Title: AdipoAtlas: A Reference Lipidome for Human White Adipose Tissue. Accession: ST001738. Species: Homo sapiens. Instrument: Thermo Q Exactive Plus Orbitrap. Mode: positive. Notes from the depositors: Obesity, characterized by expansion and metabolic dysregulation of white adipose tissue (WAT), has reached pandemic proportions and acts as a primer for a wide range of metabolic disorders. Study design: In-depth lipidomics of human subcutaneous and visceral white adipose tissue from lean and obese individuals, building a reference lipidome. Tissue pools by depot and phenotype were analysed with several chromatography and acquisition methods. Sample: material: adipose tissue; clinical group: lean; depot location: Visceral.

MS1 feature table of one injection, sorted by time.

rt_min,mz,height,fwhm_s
3.57,158.973,2.3e6,21
3.57,217.050,1.3e6,48
3.57,161.968,9.7e5,3
3.57,326.370,9.4e5,4
3.57,159.016,4.4e5,34
3.57,326.359,2.9e5,4
3.58,216.097,4.4e5,18
3.58,214.095,3.1e5,15
3.58,179.093,2.7e5,6
3.59,228.232,1.5e6,6
3.59,163.098,9.0e5,6
3.59,326.391,6.5e5,7
3.59,312.363,2.4e5,4
3.60,151.098,1.4e6,5
3.60,153.114,1.3e6,6
3.60,165.114,8.8e5,5
3.60,161.968,8.7e5,13
3.60,190.109,5.0e5,7
3.60,214.084,4.4e5,10
3.60,176.093,3.7e5,15
3.60,204.125,3.3e5,7
3.60,167.093,2.8e5,6
3.60,219.136,2.8e5,12
3.60,217.120,2.5e5,14
3.60,653.451,2.2e5,4
3.60,183.088,2.2e5,7
3.61,681.960,4.0e5,25
3.61,297.991,3.2e5,24
3.61,726.545,3.2e5,14
3.61,198.997,2.2e5,5
3.62,667.945,9.0e5,44
3.62,180.125,3.9e5,4
3.62,633.892,3.0e5,20
3.62,605.749,2.9e5,13
3.62,615.092,2.8e5,8
3.62,388.394,2.4e5,4
3.63,192.125,6.9e5,7
3.63,219.175,4.1e5,14
3.63,177.114,3.8e5,7
3.63,466.276,3.0e5,26
3.63,588.414,2.9e5,12
3.63,231.135,2.6e5,5
3.63,206.140,2.6e5,6
3.63,638.443,2.2e5,16
3.65,667.443,1.1e6,52
3.65,807.609,2.5e5,9
3.66,401.724,9.0e5,22
3.66,356.389,6.0e5,5
3.66,605.080,5.3e5,18
3.66,804.591,3.0e5,9
3.67,161.082,2.6e5,13
3.69,394.749,3.2e5,7
3.69,632.919,2.7e5,18
3.70,214.085,3.8e5,6
3.70,629.768,2.4e5,12
3.70,360.363,9.1e5,5
3.70,697.441,8.3e5,22
3.70,619.755,4.4e5,30
3.70,402.226,3.7e5,14
3.70,806.606,3.7e5,12
3.70,763.547,3.1e5,7
3.70,785.414,3.0e5,23
3.70,798.541,2.2e5,11
3.71,390.733,1.5e6,25
3.71,449.222,1.1e6,13
3.71,772.525,8.6e5,8
3.71,428.243,5.2e5,11
3.71,395.757,5.1e5,10
3.71,668.446,4.4e5,30
3.71,771.026,4.1e5,5
3.72,643.774,2.2e5,8
3.73,781.462,9.6e5,20
3.73,790.505,7.0e5,8
3.73,762.544,5.5e5,8
3.73,681.459,5.0e5,27
3.73,782.596,4.1e5,7
3.73,788.489,3.9e5,10
3.73,767.578,3.3e5,10
3.73,552.411,2.6e5,7
3.73,802.574,2.6e5,10
3.73,484.283,2.5e5,7
3.73,769.517,2.3e5,6
3.73,475.326,2.2e5,19
3.74,771.531,3.8e5,7
3.74,770.525,3.6e5,7
3.74,244.264,2.8e5,5
3.74,770.508,2.3e5,8
3.74,417.373,2.3e5,6
3.74,800.557,2.3e5,12
3.75,453.344,1.1e6,12
3.75,214.095,2.5e5,14
3.76,629.433,3.8e5,22
3.76,758.018,3.7e5,7
3.76,242.284,3.6e5,6
3.76,324.202,3.5e5,15
3.76,530.288,3.5e5,9
3.76,382.243,2.6e5,8
3.76,427.240,2.6e6,13
3.76,791.508,2.9e5,9
3.76,891.107,2.6e5,16
